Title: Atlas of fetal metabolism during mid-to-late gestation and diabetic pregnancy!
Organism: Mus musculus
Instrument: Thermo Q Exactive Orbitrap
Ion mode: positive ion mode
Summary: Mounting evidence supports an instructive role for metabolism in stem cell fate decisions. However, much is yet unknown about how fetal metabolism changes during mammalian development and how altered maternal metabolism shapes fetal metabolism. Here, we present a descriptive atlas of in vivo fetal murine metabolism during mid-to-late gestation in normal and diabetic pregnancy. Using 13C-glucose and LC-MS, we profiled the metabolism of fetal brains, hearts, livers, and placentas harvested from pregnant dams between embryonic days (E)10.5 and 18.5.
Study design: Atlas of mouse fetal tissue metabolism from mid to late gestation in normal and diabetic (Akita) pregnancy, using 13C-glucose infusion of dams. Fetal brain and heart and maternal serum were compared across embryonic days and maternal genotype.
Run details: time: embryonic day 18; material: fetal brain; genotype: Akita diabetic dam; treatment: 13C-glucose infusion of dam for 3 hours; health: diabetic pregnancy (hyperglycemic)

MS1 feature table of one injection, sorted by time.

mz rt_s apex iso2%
304.954 1295 5.2e3 -
99.055 1295 5.0e3 -
335.906 1295 4.9e3 -
213.064 1295 4.7e3 -
253.966 1295 4.5e3 -
538.837 1295 4.3e3 -
220.177 1298 5.4e3 -
214.939 1298 4.9e3 -
188.024 1298 4.8e3 -
100.039 1298 4.3e3 -
536.163 1298 4.0e3 -
260.997 1302 1.1e4 -
277.956 1302 1.0e4 -
403.936 1302 8.5e3 -
258.928 1302 6.4e3 -
118.005 1302 6.4e3 -
358.887 1302 5.1e3 -
223.050 1305 6.6e3 -
143.070 1305 6.5e3 -
191.027 1305 5.2e3 -
445.053 1305 4.8e3 -
193.143 1305 4.2e3 -
212.126 1312 5.4e4 -
212.111 1312 1.3e4 -
156.002 1312 1.3e4 -
197.016 1316 8.4e4 -
198.000 1316 3.4e4 -
173.016 1316 2.9e4 -
274.993 1316 2.5e4 -
121.019 1316 2.4e4 -
247.982 1316 1.7e4 -
212.074 1316 1.4e4 -
212.117 1316 1.3e4 -
124.041 1316 1.2e4 -
337.939 1316 1.1e4 -
203.993 1316 1.0e4 -
184.961 1316 9.3e3 -
215.102 1316 8.9e3 -
124.004 1316 6.9e3 -
298.921 1316 6.1e3 -
360.901 1316 6.0e3 -
200.950 1316 5.9e3 -
335.156 1316 5.6e3 -
437.923 1316 5.3e3 -
299.955 1316 5.0e3 -
151.086 1316 4.2e3 -
164.066 1319 1.5e5 -
250.993 1319 3.1e4 -
274.943 1319 1.8e4 -
174.013 1319 8.9e3 -
219.971 1319 8.7e3 -
406.886 1319 8.6e3 -
271.089 1319 6.8e3 -
281.969 1319 6.6e3 -
263.960 1319 5.7e3 -
225.020 1319 5.4e3 -
198.016 1319 5.3e3 -
341.936 1319 4.9e3 -
122.096 1319 4.6e3 -
199.995 1323 2.6e4 -
145.018 1323 1.9e4 -
218.984 1323 6.5e3 -
121.973 1323 5.5e3 -
150.026 1323 4.5e3 -
538.837 1323 4.4e3 -
198.148 1323 3.6e3 -
273.959 1326 5.9e4 -
195.982 1326 3.6e4 -
251.977 1326 2.1e4 -
178.968 1326 1.9e4 -
199.979 1326 1.0e4 -
203.006 1326 9.8e3 -
278.927 1326 7.7e3 -
159.007 1326 6.9e3 -
240.997 1326 6.5e3 -
294.055 1326 6.3e3 -
453.901 1326 5.8e3 -
375.924 1326 5.7e3 -
308.090 1326 5.2e3 -
164.024 1326 5.0e3 -
175.989 1326 5.0e3 -
335.906 1326 4.9e3 -
84.045 1326 4.8e3 -
94.065 1326 4.4e3 -
112.051 1326 3.8e3 -
212.051 1330 1.5e4 -
269.003 1330 1.5e4 -
216.047 1330 8.6e3 -
325.959 1330 8.2e3 -
274.958 1330 7.7e3 -
116.002 1330 5.4e3 -
288.195 1330 5.0e3 -
268.103 1330 4.6e3 -
384.219 1330 4.5e3 -
279.092 1330 4.4e3 -
233.967 1333 1.6e4 -
245.019 1333 1.1e4 -
198.096 1333 6.6e3 -
176.128 1333 5.2e3 -
282.972 1337 1.5e4 -
95.040 1337 1.3e4 -
257.966 1337 5.8e3 -
254.063 1337 5.4e3 -
187.107 1337 5.2e3 -
166.046 1340 9.2e4 -
174.000 1340 2.7e4 -
215.973 1340 1.7e4 -
162.045 1340 1.2e4 -
143.048 1340 8.5e3 -
294.024 1340 4.2e3 -
239.931 1340 4.2e3 -
186.036 1340 4.1e3 -
419.913 1344 5.7e3 -
206.138 1344 4.5e3 -
166.143 1344 4.1e3 -
212.059 1347 6.3e4 -
212.132 1347 2.6e4 -
195.977 1347 1.7e4 -
212.120 1347 9.8e3 -
143.030 1347 8.8e3 -
125.019 1347 5.6e3 -
289.933 1347 4.7e3 -
214.939 1347 4.4e3 -
182.023 1351 6.2e4 -
197.008 1351 1.6e4 -
100.039 1351 4.6e3 -
275.057 1351 4.2e3 -
141.050 1354 5.2e4 -
165.067 1354 1.7e4 -
157.028 1354 1.3e4 -
200.931 1354 8.4e3 -
139.017 1357 1.3e5 -
122.006 1357 5.0e4 -
97.992 1357 3.8e4 -
136.949 1357 2.0e4 -
140.997 1357 1.6e4 -
96.957 1357 1.5e4 -
239.963 1357 1.4e4 -
124.041 1357 1.1e4 -
167.046 1357 1.1e4 -
304.936 1357 8.0e3 -
312.999 1357 7.0e3 -
100.024 1357 6.2e3 -
180.086 1357 6.2e3 -
267.976 1357 6.1e3 -
284.987 1357 5.6e3 -
182.028 1357 4.7e3 -
110.060 1357 3.9e3 -
186.943 1361 5.2e4 -
120.972 1361 5.0e4 -
202.921 1361 4.5e4 -
137.983 1361 4.4e4 -
162.929 1361 3.5e4 -
274.056 1361 3.2e4 -
203.955 1361 3.0e4 -
275.090 1361 2.7e4 -
226.936 1361 2.3e4 -
290.034 1361 2.3e4 -
291.067 1361 2.1e4 -
212.115 1361 1.7e4 -
268.892 1361 1.5e4 -
356.004 1361 1.3e4 -
261.945 1361 9.0e3 -
188.941 1361 8.8e3 -
220.919 1361 8.2e3 -
122.970 1361 6.0e3 -
134.081 1361 5.8e3 -
128.953 1364 9.1e4 -
212.062 1364 8.7e4 -
168.946 1364 4.7e4 -
212.050 1364 1.6e4 -
212.135 1364 1.5e4 -
202.068 1364 1.0e4 -
234.917 1364 9.5e3 -
212.105 1367 7.1e4 -
215.093 1367 3.7e4 -
384.220 1367 2.3e4 -
438.377 1367 2.1e4 -
166.974 1367 1.8e4 -
212.078 1367 1.7e4 -
126.052 1367 1.7e4 -
482.403 1367 1.3e4 -
129.127 1367 9.3e3 -
340.040 1367 8.5e3 -
432.236 1371 1.1e5 -
212.128 1371 8.9e4 -
304.247 1371 6.3e4 -
327.007 1371 5.4e4 -
256.058 1371 5.3e4 -
332.278 1371 4.3e4 -
315.252 1371 3.8e4 -
351.936 1371 3.4e4 -
212.081 1371 3.3e4 -
346.980 1371 2.6e4 -
374.902 1371 2.5e4 -
196.080 1371 2.3e4 -
394.351 1371 2.2e4 -
212.053 1371 2.0e4 -
219.098 1371 2.0e4 -
306.299 1371 1.9e4 -
